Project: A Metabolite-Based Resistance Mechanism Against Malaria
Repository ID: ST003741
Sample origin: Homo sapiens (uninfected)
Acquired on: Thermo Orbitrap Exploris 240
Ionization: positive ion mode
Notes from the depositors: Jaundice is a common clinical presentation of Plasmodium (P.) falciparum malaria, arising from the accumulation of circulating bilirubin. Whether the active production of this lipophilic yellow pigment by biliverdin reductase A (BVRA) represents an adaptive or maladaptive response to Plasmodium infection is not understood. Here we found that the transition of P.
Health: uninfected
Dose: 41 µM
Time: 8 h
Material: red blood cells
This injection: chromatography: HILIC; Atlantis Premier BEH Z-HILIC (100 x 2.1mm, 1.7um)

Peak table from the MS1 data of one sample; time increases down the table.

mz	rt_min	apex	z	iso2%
633.254	0.92	5.3e5	-	-
440.336	0.92	4.7e5	-	-
363.154	0.92	4.7e5	-	-
346.331	0.92	3.9e5	-	-
326.217	0.92	3.8e5	-	-
370.243	0.92	3.7e5	-	-
312.201	0.92	3.6e5	-	-
494.404	0.92	3.4e5	-	-
512.202	0.92	3.3e5	-	-
244.117	0.92	3.0e5	-	-
331.128	0.92	2.4e5	-	-
423.175	0.92	2.3e5	-	-
650.438	0.92	2.2e5	-	-
442.352	0.92	1.9e5	-	-
154.086	0.92	1.9e5	-	-
526.217	0.92	1.6e5	-	-
489.314	0.92	1.5e5	-	-
243.206	0.92	1.2e5	-	-
365.170	0.92	1.0e5	-	-
183.149	0.92	9.0e4	-	-
356.279	0.92	8.6e4	-	-
284.206	0.94	6.2e5	1	-
244.263	0.94	6.2e5	-	-
546.353	0.94	5.2e5	-	-
316.211	0.94	5.0e5	-	-
302.102	0.94	4.6e5	-	-
302.305	0.94	3.9e5	-	-
186.221	0.94	3.7e5	-	-
508.375	0.94	3.4e5	-	-
170.117	0.94	3.3e5	-	-
508.338	0.94	3.3e5	-	-
214.107	0.94	3.3e5	-	-
347.123	0.94	3.2e5	-	-
594.375	0.94	3.1e5	-	-
253.164	0.94	3.0e5	-	-
193.143	0.94	2.9e5	-	-
528.392	0.94	2.8e5	-	-
122.096	0.94	2.7e5	-	-
202.180	0.94	2.7e5	-	-
139.123	0.94	2.6e5	-	-
223.154	0.94	2.4e5	-	-
125.107	0.94	2.4e5	-	-
230.102	0.94	2.3e5	-	-
232.118	0.94	2.1e5	-	-
228.232	0.94	2.0e5	-	-
379.149	0.94	2.0e5	-	-
188.128	0.94	2.0e5	-	-
381.165	0.94	1.7e5	-	-
317.149	0.94	1.5e5	-	-
168.065	0.94	1.5e5	-	-
246.097	0.94	1.4e5	-	-
258.169	0.94	1.2e5	-	-
140.995	0.94	7.2e4	-	-
180.102	0.94	6.6e4	-	-
190.979	0.95	4.4e5	-	-
185.983	0.95	3.2e5	-	-
186.981	0.95	2.8e5	-	-
184.144	0.95	2.8e5	-	-
167.012	0.95	1.7e5	-	-
202.142	0.95	1.6e5	-	-
125.986	0.95	1.5e5	-	-
181.988	0.95	1.4e5	-	-
100.112	0.97	2.7e5	-	-
97.076	0.97	2.6e5	-	-
794.241	0.97	7.9e4	-	-
156.113	0.97	7.3e4	-	-
115.086	0.97	6.7e4	-	-
118.086	0.98	3.1e5	-	-
173.078	0.98	2.6e5	-	-
90.091	0.98	1.3e5	-	-
98.071	0.98	8.1e4	-	-
73.076	0.98	6.5e4	-	-
69.045	1.00	6.0e4	-	-
182.081	1.08	6.1e5	1	-
150.055	1.08	3.9e5	1	-
284.187	1.08	1.7e5	-	-
260.185	1.12	6.3e4	-	-
139.123	1.15	1.5e5	-	-
196.154	1.15	1.4e5	1	-
240.161	1.15	1.1e5	-	-
388.316	1.15	7.0e4	-	-
151.096	1.17	4.0e5	-	-
168.123	1.17	1.5e5	-	-
232.154	1.17	1.4e5	-	-
189.052	1.17	1.0e5	-	-
175.086	1.18	4.0e5	-	-
146.060	1.18	8.1e4	-	-
80.020	1.21	2.9e5	-	-
157.035	1.21	8.6e4	-	-
375.321	1.24	2.9e5	1	-
115.123	1.24	1.6e5	-	-
113.107	1.28	2.5e5	-	-
60.044	1.29	3.4e5	-	-
460.269	1.31	2.4e5	1	-
708.510	1.32	3.9e5	1	-
352.232	1.32	7.5e4	-	-
343.331	1.34	8.5e4	-	-
322.258	1.34	6.1e4	-	-
364.342	1.35	9.9e4	1	-
310.222	1.37	1.0e5	-	-
228.268	1.37	1.0e5	-	-
360.362	1.38	9.9e4	-	-
196.096	1.38	7.3e4	-	-
710.517	1.38	6.4e4	-	-
393.165	1.40	3.6e5	1	-
198.076	1.40	3.2e5	-	-
344.227	1.40	2.8e5	-	-
144.982	1.40	2.2e5	-	-
388.253	1.40	1.7e5	-	-
253.263	1.40	1.5e5	1	-
432.279	1.40	1.5e5	1	-
476.306	1.40	1.0e5	1	-
146.980	1.40	9.8e4	-	-
520.331	1.40	7.5e4	-	-
421.160	1.40	7.3e4	-	-
347.159	1.41	3.2e5	-	-
283.175	1.41	2.9e5	1	-
328.232	1.41	2.3e5	-	-
412.341	1.41	2.1e5	-	-
450.357	1.41	2.0e5	-	-
64.016	1.41	1.7e5	-	-
528.233	1.41	1.3e5	-	-
408.368	1.41	1.1e5	1	-
448.341	1.41	1.1e5	-	-
526.430	1.41	1.0e5	-	-
214.253	1.41	1.0e5	-	-
564.358	1.41	6.7e4	-	-
326.253	1.41	6.4e4	-	-
315.133	1.43	4.8e5	1	-
170.117	1.43	3.7e5	1	-
654.131	1.43	3.3e5	1	-
167.154	1.43	3.3e5	1	-
180.065	1.43	2.8e5	-	-
261.130	1.43	2.5e5	-	-
277.104	1.43	2.2e5	-	-
188.128	1.43	1.9e5	-	-
619.162	1.43	1.8e5	-	-
333.144	1.43	1.4e5	-	-
242.102	1.43	1.4e5	-	-
456.331	1.43	1.1e5	-	-
328.213	1.43	8.4e4	-	-
230.247	1.43	7.0e4	-	-
316.248	1.43	6.7e4	-	-
614.482	1.43	6.2e4	-	-
246.170	1.45	1.3e5	-	-
182.190	1.45	1.2e5	-	-
68.464	1.45	1.2e5	-	-
212.149	1.46	4.1e5	-	-
284.187	1.46	3.3e5	-	-
76.039	1.46	3.1e5	-	-
217.104	1.46	2.7e5	-	-
186.221	1.46	2.4e5	-	-
233.078	1.46	2.2e5	-	-
287.080	1.46	1.9e5	-	-
133.086	1.46	1.2e5	-	-
177.112	1.46	9.4e4	-	-
89.059	1.46	8.6e4	-	-
68.464	1.48	3.8e5	-	-
496.420	1.48	8.8e4	-	-
283.191	1.48	7.3e4	-	-
540.446	1.48	6.6e4	-	-
391.149	1.49	2.7e5	1	-
512.415	1.49	9.1e4	-	-
556.441	1.49	7.9e4	1	-
326.378	1.49	6.6e4	-	-
697.210	1.51	1.8e5	1	35
288.216	1.51	1.6e5	-	-
452.394	1.51	1.1e5	-	-
692.105	1.51	7.1e4	-	-
186.221	1.52	4.7e5	1	-
223.943	1.52	8.9e4	-	-
404.311	1.52	8.4e4	-	-
76.039	1.54	4.5e5	-	-
669.178	1.54	3.2e5	1	27
661.233	1.54	3.1e5	1	-
90.055	1.54	1.9e5	-	-
482.404	1.54	1.5e5	-	-
341.243	1.54	1.3e5	1	-
68.243	1.54	1.1e5	-	-
803.296	1.54	1.1e5	1	-
674.217	1.54	6.5e4	-	-
363.118	1.55	5.0e5	-	-
286.201	1.55	4.1e5	-	-
468.389	1.55	1.3e5	-	-
576.254	1.55	1.3e5	-	-
661.173	1.55	1.2e5	1	-
407.144	1.55	1.2e5	-	-
214.107	1.55	1.2e5	-	-
154.045	1.55	1.1e5	-	-
570.456	1.55	8.6e4	-	-
246.242	1.55	7.7e4	-	-
94.065	1.55	7.2e4	-	-
144.065	1.55	7.1e4	-	-
681.482	1.55	6.7e4	-	-
288.253	1.55	6.6e4	-	-
222.148	1.55	6.1e4	-	-
202.180	1.57	4.5e5	-	-
168.123	1.57	4.1e5	-	-
173.078	1.57	3.9e5	-	-
377.134	1.57	3.8e5	-	-
77.133	1.57	3.4e5	-	-
331.128	1.57	3.3e5	-	-
139.123	1.57	2.4e5	-	-
379.149	1.57	2.4e5	-	-
120.048	1.57	2.3e5	-	-
316.211	1.57	2.1e5	-	-
633.254	1.57	1.9e5	-	-
227.175	1.57	1.9e5	-	-
409.160	1.57	1.8e5	-	-
301.957	1.57	1.6e5	-	-
198.076	1.57	1.5e5	-	-
219.174	1.57	1.5e5	-	-
62.018	1.57	1.5e5	-	-
544.228	1.57	1.4e5	-	-
363.154	1.57	1.4e5	-	-
272.185	1.57	1.4e5	-	-
510.390	1.57	1.3e5	-	-
200.091	1.57	1.2e5	-	-
182.081	1.57	1.2e5	-	-
815.259	1.57	1.2e5	-	-
77.244	1.57	9.2e4	-	-
180.102	1.57	6.6e4	-	-
243.206	1.57	6.6e4	-	-
480.333	1.57	6.4e4	-	-
663.452	1.57	6.2e4	-	-
510.354	1.58	6.1e5	-	-
466.328	1.58	5.7e5	-	-
480.344	1.58	4.7e5	-	-
482.323	1.58	3.6e5	-	-
487.352	1.58	3.5e5	1	-
616.202	1.58	2.6e5	-	-
468.308	1.58	1.6e5	-	-
468.344	1.58	1.4e5	-	-
660.213	1.58	1.0e5	-	-
508.375	1.58	9.8e4	-	-
655.207	1.58	9.8e4	-	-
675.212	1.58	9.1e4	1	-
125.107	1.58	8.8e4	-	-
720.234	1.58	8.3e4	-	-
166.086	1.58	8.0e4	-	-
94.032	1.58	6.6e4	-	-
168.065	1.60	3.5e5	-	-
690.108	1.60	1.5e5	1	-
706.218	1.60	1.3e5	1	-
178.122	1.60	6.2e4	-	-
184.169	1.61	3.0e5	-	-
194.117	1.63	1.6e5	-	-
319.122	1.63	1.3e5	-	-
674.134	1.63	1.3e5	-	-
617.212	1.63	8.6e4	-	-
682.168	1.63	8.0e4	-	-
293.149	1.64	2.3e5	-	-
146.154	1.64	2.0e5	-	-
306.148	1.64	7.3e4	-	-
76.039	1.66	3.2e5	-	-
180.138	1.66	7.7e4	-	-
139.050	1.68	4.6e5	-	-
121.039	1.68	7.2e4	-	-
183.076	1.68	7.1e4	-	-
334.222	1.68	7.1e4	-	-
256.111	1.69	7.9e4	-	-
706.144	1.69	6.3e4	-	-
651.144	1.71	1.5e5	1	-
835.285	1.72	9.3e4	1	-
76.039	1.74	2.8e5	-	-
102.127	1.75	3.5e5	1	-
194.117	1.75	1.8e5	-	-
171.149	1.77	3.1e5	-	-
88.112	1.78	7.3e4	-	-
420.331	1.78	6.8e4	-	-
168.069	1.82	7.0e4	-	-
176.074	1.83	2.3e5	-	-
784.237	1.83	1.7e5	1	-
118.122	1.85	1.1e5	-	-
200.091	1.85	8.9e4	-	-
76.039	1.86	2.8e5	-	-
80.025	1.86	2.5e5	-	-
293.149	1.86	1.8e5	1	-
212.072	1.86	1.6e5	-	-
377.134	1.86	6.5e4	-	-
783.233	1.88	3.6e5	-	-
171.149	1.88	3.2e5	-	-
184.096	1.88	1.7e5	-	-
168.062	1.89	6.2e4	-	-
195.122	1.95	4.7e5	-	-
230.095	1.97	1.3e5	-	-
314.180	1.97	1.2e5	-	-
266.138	1.98	1.2e5	-	-
258.170	2.00	2.0e5	1	-
194.117	2.05	2.2e5	-	-
160.108	2.05	1.1e5	-	-
76.039	2.06	2.9e5	-	-
116.107	2.06	8.9e4	-	-
322.143	2.08	8.8e4	-	-
267.145	2.08	7.9e4	-	-
170.081	2.09	5.7e5	-	-
244.154	2.09	2.6e5	1	-
97.076	2.09	2.1e5	-	-
397.153	2.09	8.2e4	1	-
353.047	2.11	1.1e5	1	-
380.255	2.11	8.0e4	-	-
692.185	2.14	1.6e5	1	-
100.112	2.17	1.9e5	-	-
275.110	2.17	7.0e4	-	-
135.103	2.17	6.7e4	-	-
274.139	2.18	8.2e4	-	-
170.084	2.20	7.4e4	-	-
194.117	2.23	2.1e5	-	-
298.186	2.25	7.9e4	-	-
347.123	2.28	1.6e5	1	-
152.070	2.29	2.6e5	1	-
120.065	2.29	1.4e5	-	-
281.105	2.32	2.9e5	1	29
118.122	2.32	2.7e5	-	-
242.175	2.32	6.5e4	-	-
136.062	2.34	4.2e5	1	-
171.149	2.34	2.9e5	-	-
194.117	2.34	2.2e5	-	-
377.145	2.35	6.3e4	-	-
270.154	2.35	6.2e4	-	-
192.159	2.40	7.7e4	-	-
194.117	2.41	2.0e5	-	-
76.039	2.49	2.7e5	-	-
208.133	2.49	2.0e5	-	-
194.117	2.49	1.9e5	-	-
200.085	2.51	3.1e5	1	6
138.043	2.52	3.5e5	-	-
181.009	2.52	1.0e5	-	-
134.117	2.54	3.5e5	-	-
196.983	2.54	8.9e4	-	-
162.129	2.55	7.3e4	-	-
311.040	2.57	1.2e5	-	-
76.039	2.58	2.6e5	-	-
160.031	2.58	2.5e5	-	-
258.953	2.58	9.5e4	-	-
231.084	2.58	8.3e4	-	-
175.998	2.58	6.1e4	-	-
375.009	2.60	9.2e4	-	-
138.052	2.60	6.1e4	-	-
265.118	2.62	1.6e5	1	-
752.214	2.65	6.5e5	1	12
251.139	2.65	3.1e5	1	-
274.081	2.65	1.0e5	-	-
465.041	2.65	7.3e4	-	-
290.196	2.65	7.0e4	-	-
160.025	2.65	6.8e4	-	-
76.039	2.66	3.0e5	-	-
137.042	2.68	5.1e5	-	-
158.154	2.68	1.1e5	-	-
137.038	2.68	6.8e4	-	-
296.069	2.69	1.9e5	-	-
86.096	2.69	8.5e4	-	-
195.099	2.71	1.1e5	-	-
160.114	2.72	7.8e4	-	-
276.101	2.74	5.8e5	1	-
176.999	2.74	2.2e5	-	-
118.061	2.76	6.1e4	-	-
337.132	2.77	4.3e5	1	6
226.101	2.79	3.4e5	1	-
94.065	2.80	6.3e5	1	-
61.039	2.86	5.4e5	1	-
172.133	2.86	2.5e5	-	-
68.464	2.86	1.9e5	-	-
194.117	2.86	1.9e5	-	-
163.123	2.86	1.8e5	1	-
651.145	2.86	9.4e4	1	41
192.105	2.86	7.7e4	-	-
76.039	2.92	2.9e5	-	-
189.074	2.92	1.9e5	-	-
61.040	2.94	4.6e5	-	-
167.092	2.94	1.1e5	-	-
214.118	2.94	9.4e4	-	-
200.085	2.96	4.4e5	1	6
375.321	2.96	9.7e4	-	-
526.313	2.96	6.2e4	-	-
248.141	2.97	1.8e5	-	-
61.048	2.97	1.7e5	-	-
172.133	3.00	2.5e5	-	-
247.135	3.02	2.3e5	1	-
446.221	3.02	6.1e4	-	-
189.074	3.03	5.0e5	1	-
684.163	3.03	9.0e4	-	-
170.060	3.03	6.2e4	-	-
862.312	3.05	1.6e5	1	20
130.064	3.05	7.9e4	-	-
239.149	3.06	5.4e5	-	-
195.122	3.06	4.6e5	-	-
61.786	3.06	8.6e4	-	-
305.197	3.08	4.0e5	1	-
76.039	3.08	3.0e5	-	-
276.180	3.08	2.2e5	-	-
291.133	3.08	9.0e4	-	-
245.128	3.09	4.0e5	1	14
493.280	3.09	2.2e5	1	-
194.117	3.09	2.0e5	-	-
218.130	3.09	1.7e5	-	-
291.181	3.09	1.3e5	-	-
452.321	3.09	6.9e4	-	-
269.126	3.11	3.8e5	1	-
247.137	3.11	3.5e5	-	-
